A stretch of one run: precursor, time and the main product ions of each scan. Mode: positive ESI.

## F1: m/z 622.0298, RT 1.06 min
MAJOR [over 33%]: 622.029 | MODERATE [8 to 33%]: 540.007 | MINOR [up to 8%]: 265.943, 289.942, 292.936, 333.960, 349.959, 351.950, 373.997, 393.971, 413.973, 478.015, 502.476, 596.735

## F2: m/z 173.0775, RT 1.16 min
MAJOR [over 33%]: 84.959, 173.079 | MODERATE [8 to 33%]: 102.973, 114.052, 120.986, 125.988, 131.929, 132.004, 143.987, 148.898, 149.941, 150.013, 162.015 | MINOR [up to 8%]: 139.004

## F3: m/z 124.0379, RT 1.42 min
MAJOR [over 33%]: 124.038 | MODERATE [8 to 33%]: 105.926, 122.024 | MINOR [up to 8%]: 84.962, 107.069

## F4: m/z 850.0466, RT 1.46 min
MAJOR [over 33%]: 808.002, 850.046 | MODERATE [8 to 33%]: 655.964, 675.978, 809.010 | MINOR [up to 8%]: 175.990, 204.077, 245.937, 248.918, 319.935, 357.943, 453.952, 563.967, 807.868

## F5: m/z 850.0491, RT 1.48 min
MAJOR [over 33%]: 808.002 | MODERATE [8 to 33%]: 675.983, 809.002, 850.058 | MINOR [up to 8%]: 212.926, 236.962, 240.100, 246.924, 319.934, 431.951, 543.966, 563.966, 774.774, 807.880

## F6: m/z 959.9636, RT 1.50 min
MAJOR [over 33%]: 959.964 | MODERATE [8 to 33%]: 139.057, 375.912, 388.881, 560.938, 568.731, 586.783, 697.214, 733.915, 778.049, 838.773, 857.854, 921.998, 957.997

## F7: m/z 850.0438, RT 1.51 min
MAJOR [over 33%]: 807.998 | MODERATE [8 to 33%]: 245.938, 809.005, 850.056 | MINOR [up to 8%]: 258.939, 318.931, 319.933, 459.237, 517.811, 543.959, 675.980, 691.419, 695.994, 811.001

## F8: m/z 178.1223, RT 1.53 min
MAJOR [over 33%]: 178.121 | MODERATE [8 to 33%]: 150.014, 155.020 | MINOR [up to 8%]: 104.007, 119.052, 131.004, 132.061, 146.962, 156.937

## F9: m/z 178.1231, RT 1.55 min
MAJOR [over 33%]: 119.049, 178.120 | MODERATE [8 to 33%]: 84.959, 114.094, 120.055, 131.007, 131.997, 140.989, 164.981 | MINOR [up to 8%]: 133.022

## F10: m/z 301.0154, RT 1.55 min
MAJOR [over 33%]: 186.088, 221.060, 223.058 | MODERATE [8 to 33%]: 137.136, 170.076, 185.081, 195.009, 204.033, 231.038, 263.019, 276.075, 291.135, 294.182, 301.016

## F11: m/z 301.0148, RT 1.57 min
MAJOR [over 33%]: 186.088, 221.059 | MODERATE [8 to 33%]: 185.078, 222.062, 223.057, 301.014 | MINOR [up to 8%]: 107.061, 169.063, 181.085, 186.032, 204.037, 212.944, 222.039, 272.038

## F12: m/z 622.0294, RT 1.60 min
MAJOR [over 33%]: 622.029 | MODERATE [8 to 33%]: 455.988 | MINOR [up to 8%]: 204.084, 247.934, 287.948, 331.950, 332.937, 336.153, 413.975, 450.657, 457.506, 479.003, 558.021, 620.306

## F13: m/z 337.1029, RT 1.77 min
MAJOR [over 33%]: 162.056 | MODERATE [8 to 33%]: 131.030, 163.061, 198.979, 293.994, 337.107 | MINOR [up to 8%]: 105.014, 145.040, 185.035, 220.090, 247.135, 273.135, 295.130, 331.222

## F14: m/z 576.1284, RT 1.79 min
MAJOR [over 33%]: 210.044, 254.032, 397.070, 415.079 | MODERATE [8 to 33%]: 180.066, 192.032, 228.047, 236.021, 272.041, 327.096, 345.114, 394.082, 415.436, 416.087

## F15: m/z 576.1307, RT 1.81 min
MAJOR [over 33%]: 228.053, 254.032, 397.070, 415.081 | MODERATE [8 to 33%]: 210.045, 236.022, 294.175, 310.770, 327.097, 345.108, 380.065, 416.080, 433.105, 471.027

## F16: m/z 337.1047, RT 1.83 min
MAJOR [over 33%]: 162.054, 337.101 | MODERATE [8 to 33%]: 89.061, 152.063, 159.031, 164.069, 188.010, 189.079, 206.100, 304.113, 311.033, 316.109, 324.128, 335.139

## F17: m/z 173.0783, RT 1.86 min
MAJOR [over 33%]: 132.003, 150.013, 173.078 | MODERATE [8 to 33%]: 99.003, 122.021, 125.964, 126.929, 131.928, 144.073, 149.034, 149.940, 165.016, 167.952, 167.970

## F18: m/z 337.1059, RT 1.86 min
MAJOR [over 33%]: 164.071 | MODERATE [8 to 33%]: 118.045, 129.103, 134.993, 146.062, 159.080, 164.049, 206.077, 224.087, 246.986, 254.153, 295.191, 306.119, 310.896

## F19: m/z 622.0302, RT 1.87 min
MAJOR [over 33%]: 622.031 | MODERATE [8 to 33%]: 540.008 | MINOR [up to 8%]: 110.950, 187.071, 243.949, 245.932, 268.017, 315.136, 342.178, 415.991, 475.983, 477.984, 487.006, 562.925

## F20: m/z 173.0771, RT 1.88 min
MAJOR [over 33%]: 150.012, 173.077 | MODERATE [8 to 33%]: 84.954, 97.064, 132.004, 137.971, 149.942, 168.027 | MINOR [up to 8%]: 88.012, 92.968, 132.932, 155.978, 162.008, 167.936

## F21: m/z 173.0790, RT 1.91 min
MAJOR [over 33%]: 150.014, 173.077 | MODERATE [8 to 33%]: 84.959, 132.006, 149.939, 150.936, 155.104 | MINOR [up to 8%]: 90.902, 99.082, 118.910, 132.101, 143.988, 149.022

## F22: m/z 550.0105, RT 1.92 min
MAJOR [over 33%]: 526.990 | MODERATE [8 to 33%]: 86.095, 133.969, 167.946, 187.115, 247.930, 265.983, 269.133, 402.176, 526.502, 527.494, 528.500, 536.991, 545.955

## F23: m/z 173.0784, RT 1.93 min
MAJOR [over 33%]: 150.014, 173.078 | MODERATE [8 to 33%]: 128.987, 131.928, 144.000, 161.036 | MINOR [up to 8%]: 124.113, 126.970, 130.983, 132.003, 144.984, 149.943, 155.021, 168.983

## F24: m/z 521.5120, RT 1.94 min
MAJOR [over 33%]: 498.491, 507.496 | MODERATE [8 to 33%]: 172.006, 244.147, 321.925, 339.965, 399.474, 433.715, 440.269, 498.450, 498.753, 499.005, 507.446, 508.016

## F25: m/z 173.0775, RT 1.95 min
MAJOR [over 33%]: 173.077 | MODERATE [8 to 33%]: 117.073, 128.106, 131.929, 132.002, 132.102, 149.940, 150.013, 167.949 | MINOR [up to 8%]: 107.948, 114.094, 144.978, 151.939, 156.100

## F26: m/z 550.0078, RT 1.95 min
MAJOR [over 33%]: 526.994, 527.507, 538.503 | MODERATE [8 to 33%]: 110.060, 115.950, 129.101, 228.198, 247.932, 255.005, 320.914, 375.008, 530.219, 540.630, 545.727

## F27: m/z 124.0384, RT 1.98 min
MAJOR [over 33%]: 124.039 | MODERATE [8 to 33%]: 84.960

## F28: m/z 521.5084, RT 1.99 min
MAJOR [over 33%]: 498.497, 507.483 | MODERATE [8 to 33%]: 86.098, 88.041, 135.100, 395.478, 412.881, 431.965, 459.530, 490.388, 503.317, 507.529, 508.003, 508.510

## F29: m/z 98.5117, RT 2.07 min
MAJOR [over 33%]: 87.004, 96.010 | MODERATE [8 to 33%]: 86.006, 86.117, 90.946

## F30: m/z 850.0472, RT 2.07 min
MAJOR [over 33%]: 808.005 | MODERATE [8 to 33%]: 675.978, 809.009, 850.051 | MINOR [up to 8%]: 213.086, 245.934, 368.981, 411.943, 543.966, 561.390, 578.288, 655.971, 693.997, 726.003

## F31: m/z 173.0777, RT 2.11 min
MAJOR [over 33%]: 150.011, 173.078 | MODERATE [8 to 33%]: 122.019, 127.001, 132.005, 146.062, 153.036 | MINOR [up to 8%]: 152.013, 155.963, 158.109, 161.990, 164.987, 167.950

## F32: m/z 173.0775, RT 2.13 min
MAJOR [over 33%]: 150.015, 173.078 | MODERATE [8 to 33%]: 85.945, 122.017, 128.986, 131.980, 132.935, 133.009, 151.971, 162.006, 167.022 | MINOR [up to 8%]: 131.932

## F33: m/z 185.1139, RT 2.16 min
MAJOR [over 33%]: 185.115 | MODERATE [8 to 33%]: 131.049, 163.115, 181.125, 181.955 | MINOR [up to 8%]: 113.987, 121.066, 144.055, 145.109, 157.994, 162.014, 167.020, 181.903, 182.136

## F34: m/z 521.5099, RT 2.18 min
MAJOR [over 33%]: 498.491, 499.001, 507.497 | MODERATE [8 to 33%]: 377.254, 433.933, 451.497, 468.970, 480.929, 496.489, 505.301, 507.999, 509.502, 509.997, 519.005

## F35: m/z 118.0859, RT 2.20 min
MAJOR [over 33%]: 118.085 | MINOR [up to 8%]: 114.533

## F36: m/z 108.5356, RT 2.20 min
MAJOR [over 33%]: 81.064, 86.876, 87.002, 95.009, 96.010

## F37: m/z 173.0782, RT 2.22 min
MAJOR [over 33%]: 131.931, 150.014, 173.077 | MODERATE [8 to 33%]: 97.101, 99.003, 132.004, 150.968, 155.107, 156.173, 162.010, 164.037, 169.944 | MINOR [up to 8%]: 97.061, 149.925

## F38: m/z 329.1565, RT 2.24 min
MAJOR [over 33%]: 329.157 | MINOR [up to 8%]: 85.030, 149.043, 221.150, 254.230, 265.014, 268.902, 269.054, 300.941, 307.871, 308.053, 310.155, 310.227, 318.843

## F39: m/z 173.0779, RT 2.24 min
MAJOR [over 33%]: 173.078 | MODERATE [8 to 33%]: 85.944, 131.000, 133.929, 149.942, 150.013, 167.954 | MINOR [up to 8%]: 122.017, 126.969, 132.931, 148.055, 148.946, 149.009

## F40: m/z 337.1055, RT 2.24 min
MAJOR [over 33%]: 337.101 | MODERATE [8 to 33%]: 109.102, 185.120, 194.042, 199.046, 228.955, 282.949, 295.351, 307.086, 308.069, 313.022, 319.297, 326.913, 334.944

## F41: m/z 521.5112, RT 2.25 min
MAJOR [over 33%]: 498.491, 498.999, 507.497 | MODERATE [8 to 33%]: 133.034, 247.937, 275.112, 351.958, 434.915, 440.054, 479.044, 498.711, 498.765, 510.511, 516.467

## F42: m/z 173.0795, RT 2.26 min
MAJOR [over 33%]: 150.012, 173.079 | MODERATE [8 to 33%]: 131.933, 132.002, 149.019, 171.010 | MINOR [up to 8%]: 92.897, 104.012, 113.058, 118.984, 125.956, 150.969, 151.938, 168.022

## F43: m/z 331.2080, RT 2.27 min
MAJOR [over 33%]: 331.207 | MODERATE [8 to 33%]: 329.191 | MINOR [up to 8%]: 149.034, 165.009, 214.075, 245.965, 260.965, 273.187, 276.046, 289.060, 291.071, 298.156, 311.063, 313.078

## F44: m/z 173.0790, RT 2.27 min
MAJOR [over 33%]: 150.012, 173.079 | MODERATE [8 to 33%]: 80.946, 125.962, 126.054, 132.002, 143.997, 148.980, 149.938, 150.956, 154.075, 162.060 | MINOR [up to 8%]: 122.018, 133.923

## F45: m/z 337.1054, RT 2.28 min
MAJOR [over 33%]: 337.102 | MODERATE [8 to 33%]: 109.101, 125.080, 163.027, 170.062, 174.998, 240.898, 265.097, 268.941, 279.224, 293.023, 296.938, 313.024, 315.075

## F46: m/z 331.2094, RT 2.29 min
MAJOR [over 33%]: 331.208 | MODERATE [8 to 33%]: 149.059, 168.941, 329.205 | MINOR [up to 8%]: 85.026, 149.020, 183.017, 190.901, 212.919, 257.140, 294.964, 307.976, 313.173, 326.836

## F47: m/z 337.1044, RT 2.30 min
MAJOR [over 33%]: 337.105 | MODERATE [8 to 33%]: 107.047, 123.043, 140.142, 166.078, 228.205, 240.095, 245.009, 246.878, 290.979, 295.288, 312.022, 319.292, 331.219

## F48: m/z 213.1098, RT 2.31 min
MAJOR [over 33%]: 213.109 | MODERATE [8 to 33%]: 111.036, 130.997, 143.995, 147.991, 149.940, 177.005 | MINOR [up to 8%]: 84.959, 117.973, 131.928, 146.058, 172.951, 195.126, 210.237

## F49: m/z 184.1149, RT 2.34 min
MAJOR [over 33%]: 141.957, 159.969, 161.099, 177.979, 184.119 | MODERATE [8 to 33%]: 81.071, 97.969, 142.951, 149.058, 156.136, 156.982, 160.033, 163.122, 179.008

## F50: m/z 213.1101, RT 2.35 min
MAJOR [over 33%]: 213.109 | MODERATE [8 to 33%]: 84.959, 95.045, 143.991, 144.996, 153.082, 153.131, 162.008 | MINOR [up to 8%]: 156.012, 158.024, 172.956, 188.793, 189.012, 194.127

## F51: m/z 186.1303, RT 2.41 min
MAJOR [over 33%]: 163.114, 186.133 | MODERATE [8 to 33%]: 145.105, 164.119, 175.100, 181.123 | MINOR [up to 8%]: 75.026, 95.974, 99.064, 135.945, 145.955, 167.023, 171.021, 177.025

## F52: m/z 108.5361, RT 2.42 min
MAJOR [over 33%]: 86.006, 87.004, 96.011, 105.015 | MODERATE [8 to 33%]: 98.014

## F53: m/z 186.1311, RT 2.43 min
MAJOR [over 33%]: 163.115, 181.124, 186.129 | MODERATE [8 to 33%]: 75.023, 81.067, 127.092, 128.093, 143.962, 145.105, 155.979, 163.059, 164.118, 167.103, 182.131

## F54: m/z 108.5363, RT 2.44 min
MAJOR [over 33%]: 96.009, 99.015 | MODERATE [8 to 33%]: 78.000, 86.008, 100.989, 103.979

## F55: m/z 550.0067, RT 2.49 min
MAJOR [over 33%]: 133.968, 526.994 | MODERATE [8 to 33%]: 116.982, 247.935, 324.979, 429.172, 447.949, 526.501, 526.684, 527.459, 527.492, 527.996, 538.504, 545.946

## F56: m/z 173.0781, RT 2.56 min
MAJOR [over 33%]: 173.078 | MODERATE [8 to 33%]: 113.025, 131.929, 132.004, 149.939, 150.014, 153.046, 168.026 | MINOR [up to 8%]: 100.931, 130.967, 169.946

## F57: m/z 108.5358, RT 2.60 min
MAJOR [over 33%]: 86.867, 87.004, 95.001, 96.009 | MODERATE [8 to 33%]: 86.010, 90.908

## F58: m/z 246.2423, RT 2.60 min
MAJOR [over 33%]: 246.240 | MODERATE [8 to 33%]: 81.066, 127.094, 158.000, 195.140, 228.227, 229.227 | MINOR [up to 8%]: 124.037, 145.063, 149.007, 188.023, 188.966, 198.975, 239.017

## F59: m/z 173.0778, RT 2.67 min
MAJOR [over 33%]: 173.077 | MODERATE [8 to 33%]: 122.018, 131.928, 144.105, 149.940, 167.024, 167.946 | MINOR [up to 8%]: 131.014, 132.901, 132.928, 135.003, 149.979, 154.944, 171.037

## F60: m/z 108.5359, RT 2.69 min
MAJOR [over 33%]: 87.003 | MODERATE [8 to 33%]: 86.985, 91.931

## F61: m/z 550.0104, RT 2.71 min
MAJOR [over 33%]: 526.509, 526.994 | MODERATE [8 to 33%]: 116.992, 131.001, 229.925, 340.049, 342.910, 352.991, 445.221, 471.015, 508.681, 527.271, 528.501, 547.340

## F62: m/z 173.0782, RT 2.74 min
MAJOR [over 33%]: 173.077 | MODERATE [8 to 33%]: 101.987, 122.030, 132.000, 149.941, 150.013, 151.032, 152.979, 161.062, 167.950, 168.021, 169.005, 170.068 | MINOR [up to 8%]: 90.902

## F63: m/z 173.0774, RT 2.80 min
MAJOR [over 33%]: 150.014, 173.080 | MODERATE [8 to 33%]: 107.002, 149.938, 153.019, 154.967, 162.008 | MINOR [up to 8%]: 131.930, 132.004, 152.878

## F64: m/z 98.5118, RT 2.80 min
MAJOR [over 33%]: 87.005, 96.012 | MODERATE [8 to 33%]: 77.999

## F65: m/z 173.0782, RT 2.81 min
MAJOR [over 33%]: 132.004, 150.013, 173.077 | MODERATE [8 to 33%]: 113.977, 138.065, 149.943, 151.984, 162.008, 167.951, 168.022 | MINOR [up to 8%]: 84.961, 102.951, 133.928, 151.007

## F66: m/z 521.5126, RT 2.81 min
MAJOR [over 33%]: 507.504 | MODERATE [8 to 33%]: 136.043, 167.945, 211.028, 345.085, 366.921, 371.068, 392.430, 395.483, 400.763, 413.029, 498.503, 498.571, 501.302

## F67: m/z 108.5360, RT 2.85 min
MAJOR [over 33%]: 98.511 | MODERATE [8 to 33%]: 87.003, 88.505, 96.515, 97.517, 99.516 | MINOR [up to 8%]: 99.004, 99.570, 105.005

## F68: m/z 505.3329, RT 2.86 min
MAJOR [over 33%]: 505.334 | MODERATE [8 to 33%]: 229.803, 235.019, 348.919, 370.919, 469.473, 494.679 | MINOR [up to 8%]: 213.094, 235.936, 237.988, 326.941, 396.947, 401.970, 411.073

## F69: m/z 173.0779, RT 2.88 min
MAJOR [over 33%]: 150.012, 173.079 | MODERATE [8 to 33%]: 92.900, 116.012, 131.035, 131.929, 149.940, 150.039, 151.941, 155.992, 156.036 | MINOR [up to 8%]: 84.950, 132.006, 165.005

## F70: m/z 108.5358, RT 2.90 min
MAJOR [over 33%]: 87.004, 98.514 | MODERATE [8 to 33%]: 87.505, 96.012, 97.513, 99.013, 105.524 | MINOR [up to 8%]: 88.464

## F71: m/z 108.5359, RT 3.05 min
MAJOR [over 33%]: 82.995, 87.005, 95.023, 96.007, 98.009, 99.940 | MODERATE [8 to 33%]: 86.007

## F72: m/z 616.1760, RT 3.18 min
MAJOR [over 33%]: 557.164, 616.178 | MODERATE [8 to 33%]: 498.153, 499.154, 558.166 | MINOR [up to 8%]: 483.127, 497.135, 512.160, 517.130, 555.164, 557.069, 557.095, 559.175, 614.179

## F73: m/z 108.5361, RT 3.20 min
MAJOR [over 33%]: 86.005, 86.029, 87.004, 96.007 | MODERATE [8 to 33%]: 96.858

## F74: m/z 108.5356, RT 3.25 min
MAJOR [over 33%]: 86.008, 90.903, 96.012

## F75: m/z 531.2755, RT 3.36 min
MAJOR [over 33%]: 119.084, 437.195, 531.282 | MODERATE [8 to 33%]: 118.087, 133.063, 174.002, 215.109, 309.989, 349.261, 361.026, 409.083, 416.198, 438.192, 454.722

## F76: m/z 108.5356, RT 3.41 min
MAJOR [over 33%]: 87.004 | MODERATE [8 to 33%]: 79.018, 98.012, 99.014

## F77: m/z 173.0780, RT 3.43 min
MAJOR [over 33%]: 150.014, 173.077 | MODERATE [8 to 33%]: 89.018, 102.011, 108.914, 130.963, 131.017, 131.930, 132.007, 149.939, 151.938 | MINOR [up to 8%]: 119.907, 133.928, 152.030

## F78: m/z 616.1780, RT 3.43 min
MAJOR [over 33%]: 498.155, 557.167, 614.160, 616.180 | MODERATE [8 to 33%]: 469.108, 499.151, 513.128, 528.154, 555.152, 558.165, 572.148, 573.160, 594.484 | MINOR [up to 8%]: 529.021

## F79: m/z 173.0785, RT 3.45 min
MAJOR [over 33%]: 149.940, 150.012, 173.078 | MODERATE [8 to 33%]: 98.975, 99.004, 109.100, 130.038, 132.004, 136.024, 138.965, 144.000, 148.984, 158.075, 167.950

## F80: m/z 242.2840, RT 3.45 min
MAJOR [over 33%]: 242.282 | MODERATE [8 to 33%]: 139.039, 169.973, 186.060, 214.995, 236.987 | MINOR [up to 8%]: 85.102, 150.896, 159.034, 192.111, 193.989, 201.953, 205.156, 231.054

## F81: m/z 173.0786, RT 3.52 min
MAJOR [over 33%]: 150.014, 173.075 | MODERATE [8 to 33%]: 88.013, 95.085, 131.930, 149.945, 151.936 | MINOR [up to 8%]: 122.014, 129.934, 135.927, 144.128, 149.921, 167.951, 167.969

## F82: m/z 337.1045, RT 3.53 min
MAJOR [over 33%]: 337.102 | MODERATE [8 to 33%]: 89.050, 119.002, 123.078, 184.942, 195.052, 246.884, 265.055, 292.976, 293.925, 312.963, 319.287, 335.163, 335.222

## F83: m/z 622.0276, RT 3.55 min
MAJOR [over 33%]: 622.027 | MODERATE [8 to 33%]: 540.017 | MINOR [up to 8%]: 102.053, 111.092, 248.914, 288.927, 290.942, 365.654, 391.979, 392.941, 413.990, 453.967, 499.144, 567.090

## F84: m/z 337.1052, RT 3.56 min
MAJOR [over 33%]: 337.102 | MODERATE [8 to 33%]: 143.995, 184.925, 220.965, 238.981, 247.011, 250.976, 294.960, 298.082, 323.978, 330.885 | MINOR [up to 8%]: 198.983, 233.969, 247.781

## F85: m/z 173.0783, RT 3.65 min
MAJOR [over 33%]: 173.078 | MODERATE [8 to 33%]: 149.941, 150.013 | MINOR [up to 8%]: 131.925, 133.924, 167.954

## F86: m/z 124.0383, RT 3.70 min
MAJOR [over 33%]: 124.038 | MODERATE [8 to 33%]: 113.962 | MINOR [up to 8%]: 77.016, 100.032, 112.991, 114.082, 114.126, 116.968

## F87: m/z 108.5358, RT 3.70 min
MAJOR [over 33%]: 96.011 | MODERATE [8 to 33%]: 87.113, 95.013, 107.013

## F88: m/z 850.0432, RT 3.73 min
MAJOR [over 33%]: 807.998 | MODERATE [8 to 33%]: 675.978, 809.001, 850.050 | MINOR [up to 8%]: 189.089, 215.052, 274.924, 299.932, 507.535, 545.595, 714.940, 807.888, 809.536, 834.216

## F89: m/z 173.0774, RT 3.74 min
MAJOR [over 33%]: 131.928, 150.016 | MODERATE [8 to 33%]: 90.907, 120.022, 122.021, 125.069, 131.997, 133.932, 143.055, 143.992, 149.936, 150.893, 167.948 | MINOR [up to 8%]: 129.980

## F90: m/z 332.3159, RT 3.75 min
MAJOR [over 33%]: 284.296, 332.313 | MODERATE [8 to 33%]: 102.054, 149.061, 174.978, 285.300, 330.289 | MINOR [up to 8%]: 266.943, 282.195, 286.263, 290.906, 313.049, 324.032, 327.975

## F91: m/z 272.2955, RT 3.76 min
MAJOR [over 33%]: 131.003, 137.012, 141.984, 147.082, 154.947, 156.965, 165.004, 191.018, 205.075, 212.983, 238.161, 248.034, 253.050, 266.876

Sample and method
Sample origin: Mus musculus
MS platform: maXis
Study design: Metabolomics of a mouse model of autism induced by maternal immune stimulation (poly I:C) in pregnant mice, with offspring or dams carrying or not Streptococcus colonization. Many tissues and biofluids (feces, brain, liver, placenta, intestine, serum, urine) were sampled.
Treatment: poly I:C, no Streptococcus
Material: fluid
Dataset: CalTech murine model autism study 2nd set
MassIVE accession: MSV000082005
